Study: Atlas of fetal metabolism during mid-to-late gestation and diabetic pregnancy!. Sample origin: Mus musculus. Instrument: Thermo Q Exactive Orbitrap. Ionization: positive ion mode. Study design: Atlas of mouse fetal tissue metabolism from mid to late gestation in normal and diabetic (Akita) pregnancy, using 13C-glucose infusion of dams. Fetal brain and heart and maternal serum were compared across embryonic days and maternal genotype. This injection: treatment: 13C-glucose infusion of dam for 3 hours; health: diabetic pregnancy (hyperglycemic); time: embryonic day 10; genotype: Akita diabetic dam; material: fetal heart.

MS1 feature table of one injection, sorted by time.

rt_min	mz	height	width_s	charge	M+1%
7.04	666.0518	6.0e4	23	-	-
7.04	121.0625	5.9e4	19	-	-
7.04	471.5550	5.8e4	23	-	-
7.04	254.1137	5.7e4	16	-	-
7.04	417.5536	5.4e4	19	-	-
7.04	341.0437	5.1e4	26	-	-
7.04	554.5543	4.9e4	10	1	42
7.04	80.1164	4.5e4	26	-	-
7.04	443.0555	4.5e4	16	-	-
7.04	337.0499	4.5e4	23	-	-
7.04	498.0547	4.3e4	19	-	-
7.04	237.1067	4.0e4	16	-	-
7.04	872.5729	3.9e4	16	-	-
7.04	178.2644	3.2e4	23	-	-
7.04	473.5516	2.8e4	23	-	-
7.04	177.7652	2.7e4	23	-	-
7.04	178.7637	2.6e4	23	-	-
7.10	391.0524	2.7e5	26	-	-
7.10	442.0584	2.6e5	29	-	-
7.10	173.0916	1.7e5	32	-	-
7.10	120.0513	1.4e5	16	-	-
7.10	389.0554	1.3e5	26	-	-
7.10	167.1538	1.1e5	16	-	-
7.10	714.5630	1.0e5	13	1	65
7.10	339.0466	1.0e5	23	-	-
7.10	713.5643	8.9e4	23	-	-
7.10	505.0459	8.5e4	23	-	-
7.10	452.0432	6.5e4	23	-	-
7.10	378.0794	6.2e4	13	-	-
7.10	553.5556	5.9e4	19	-	-
7.10	232.0428	5.8e4	26	-	-
7.10	159.0759	5.3e4	48	-	-
7.10	873.5722	4.8e4	23	1	72
7.10	230.0462	3.8e4	23	-	-
7.10	366.5470	3.7e4	23	-	-
7.10	174.1119	2.6e4	64	-	-
7.15	163.0596	2.4e5	22	-	-
7.15	144.0651	2.0e5	25	-	-
7.15	92.0603	8.6e4	19	-	-
7.15	188.1277	7.3e4	63	-	-
7.15	132.0530	7.0e4	28	-	-
7.20	183.0962	3.6e5	16	-	-
7.20	130.0495	3.1e5	9	-	-
7.20	174.0868	2.9e5	29	-	-
7.20	258.2174	2.7e5	12	-	-
7.20	364.1155	2.7e5	19	-	-
7.20	258.0908	2.6e5	19	-	-
7.20	258.0662	2.5e5	25	-	-
7.20	405.0669	2.5e5	9	-	-
7.20	290.0988	2.1e5	16	-	-
7.20	504.3216	2.1e5	16	-	-
7.20	258.0822	2.0e5	22	-	-
7.20	162.0756	1.8e5	19	-	-
7.20	141.0290	1.8e5	13	-	-
7.20	171.0646	1.7e5	13	-	-
7.20	196.0599	1.7e5	16	-	-
7.20	148.0597	1.6e5	19	-	-
7.20	346.1053	1.5e5	19	-	-
7.20	205.1064	1.5e5	13	-	-
7.20	201.0515	1.4e5	16	-	-
7.20	104.1071	1.4e5	19	-	-
7.20	258.0869	1.4e5	16	-	-
7.20	300.1280	1.3e5	13	-	-
7.20	204.0859	1.2e5	19	-	-
7.20	404.2049	1.2e5	31	-	-
7.20	206.1017	1.2e5	13	-	-
7.20	201.1590	1.1e5	12	-	-
7.20	103.1231	1.1e5	16	-	-
7.20	86.0603	1.1e5	16	-	-
7.20	178.0704	1.1e5	22	-	-
7.20	320.0899	1.1e5	13	-	-
7.20	330.1378	1.1e5	22	-	-
7.20	212.1760	8.7e4	79	-	-
7.20	114.0549	8.7e4	25	-	-
7.20	233.1125	7.3e4	19	-	-
7.20	198.1230	6.3e4	16	-	-
7.20	212.0738	5.8e4	32	-	-
7.20	187.0959	4.7e4	13	-	-
7.20	71.0726	4.5e4	16	-	-
7.26	336.0859	4.0e5	19	-	-
7.26	132.0908	3.8e5	18	1	15
7.26	284.0788	3.1e5	16	-	-
7.26	259.1066	3.1e5	16	-	-
7.26	312.1381	3.0e5	12	-	-
7.26	773.0739	2.7e5	12	-	-
7.26	143.0811	2.4e5	16	-	-
7.26	523.0458	2.1e5	12	-	-
7.26	124.9987	2.0e5	19	-	-
7.26	362.0819	1.9e5	12	-	-
7.26	332.0896	1.8e5	16	-	-
7.26	314.1452	1.7e5	16	-	-
7.26	212.1051	1.6e5	28	-	-
7.26	284.1053	1.5e5	22	-	-
7.26	132.0497	1.4e5	9	-	-
7.26	191.1020	1.3e5	29	-	-
7.26	229.1174	1.3e5	12	-	-
7.26	219.1331	9.3e4	16	-	-
7.26	406.1257	8.0e4	15	-	-
7.26	90.0320	7.9e4	22	-	-
7.26	182.0442	7.6e4	12	-	-
7.26	203.1383	7.4e4	12	-	-
7.26	405.2079	6.3e4	18	-	-
7.26	280.0908	6.2e4	12	-	-
7.26	245.1125	5.9e4	19	-	-
7.26	86.0958	5.1e4	12	-	-
7.26	169.0854	4.3e4	19	-	-
7.26	212.0509	4.3e4	61	-	-
7.26	115.0501	4.1e4	15	-	-
7.31	343.1629	2.8e5	25	1	16
7.31	715.1256	2.6e5	19	-	-
7.31	263.1451	2.4e5	18	-	-
7.31	132.0845	2.2e5	22	-	-
7.31	126.0055	2.2e5	9	-	-
7.31	258.0556	1.0e5	19	-	-
7.31	131.0813	8.0e4	15	-	-
7.31	87.0789	6.4e4	19	-	-
7.36	167.0479	3.4e5	15	-	-
7.36	501.0641	2.6e5	12	-	-
7.36	127.0211	2.1e5	15	-	-
7.36	626.0782	1.8e5	12	-	-
7.36	518.0905	1.3e5	12	-	-
7.36	127.0188	8.0e4	19	-	-
7.36	751.0903	7.5e4	12	-	-
7.36	393.0758	6.9e4	12	-	-
7.36	110.0071	5.0e4	19	-	-
7.41	129.0656	3.4e5	28	-	-
7.41	114.0661	2.5e5	28	-	-
7.41	126.0071	1.7e5	12	-	-
7.41	617.1776	1.6e5	92	-	-
7.41	132.0887	1.5e5	22	-	-
7.41	125.9833	1.0e5	15	-	-
7.41	131.9551	9.3e4	22	-	-
7.41	206.0474	9.1e4	19	-	-
7.41	311.1224	7.5e4	25	-	-
7.41	72.0555	7.3e4	22	-	-
7.41	125.9855	5.7e4	19	-	-
7.41	237.0363	5.4e4	18	-	-
7.46	147.0496	2.9e5	12	-	-
7.46	147.0991	2.5e5	22	-	-
7.46	147.0621	2.2e5	18	-	-
7.46	485.0692	1.8e5	18	-	-
7.46	351.0787	1.7e5	25	-	-
7.46	610.0831	1.7e5	15	-	-
7.46	147.0855	1.7e5	25	-	-
7.46	272.0899	1.1e5	15	-	-
7.46	353.0854	1.1e5	18	-	-
7.46	352.0823	8.8e4	18	-	-
7.46	735.0965	8.8e4	12	-	-
7.46	360.0548	6.5e4	18	-	-
7.46	217.1287	6.0e4	25	-	-
7.46	164.0911	6.0e4	34	-	-
7.46	278.0987	6.0e4	18	-	-
7.46	560.1581	4.4e4	25	-	-
7.46	598.0974	3.8e4	15	-	-
7.46	633.1162	3.7e4	12	-	-
7.51	101.0711	3.2e5	22	-	-
7.51	171.0758	2.5e5	22	-	-
7.51	522.1186	1.4e5	15	-	-
7.51	92.0167	1.3e5	22	-	-
7.51	152.0928	1.3e5	18	-	-
7.51	789.1270	1.1e5	18	-	-
7.51	762.2428	1.0e5	25	1	55
7.51	272.0786	1.0e5	25	-	-
7.51	123.0551	9.9e4	22	-	-
7.51	149.1027	9.5e4	22	-	-
7.51	136.0610	9.1e4	25	-	-
7.51	131.0467	7.5e4	22	-	-
7.51	225.1225	7.2e4	15	-	-
7.51	508.1029	7.1e4	12	-	-
7.51	189.1227	6.0e4	25	-	-
7.51	914.1417	5.9e4	12	-	-
7.51	73.7900	5.8e4	18	-	-
7.51	134.0574	5.4e4	19	-	-
7.51	669.1298	5.0e4	15	-	-
7.51	154.0439	3.9e4	637	-	-
7.51	426.0459	3.0e4	12	-	-
7.56	147.0298	4.0e5	16	1	10
7.56	147.0648	3.3e5	19	-	-
7.56	147.0838	3.1e5	22	-	-
7.56	147.0895	2.7e5	15	-	-
7.56	147.1008	2.1e5	31	-	-
7.56	258.0746	1.6e5	28	-	-
7.56	146.1649	1.6e5	59	-	-
7.56	87.0556	9.0e4	19	-	-
7.56	204.1221	8.7e4	34	-	-
7.56	367.1487	8.7e4	16	-	-
7.56	469.0743	7.3e4	12	-	-
7.56	136.5891	4.4e4	16	-	-
7.56	594.0872	3.5e4	12	-	-
7.56	542.0668	3.2e4	15	-	-
7.61	190.1179	2.4e5	19	-	-
7.61	473.1180	2.0e5	19	1	14
7.61	321.1135	1.5e5	25	-	-
7.61	204.1335	1.3e5	19	-	-
7.61	725.1936	1.3e5	28	1	45
7.61	156.0976	1.3e5	19	-	-
7.61	212.1302	1.2e5	111	-	-
7.61	156.0694	1.1e5	41	-	-
7.61	152.0468	1.1e5	817	-	-
7.61	116.0342	1.0e5	19	-	-
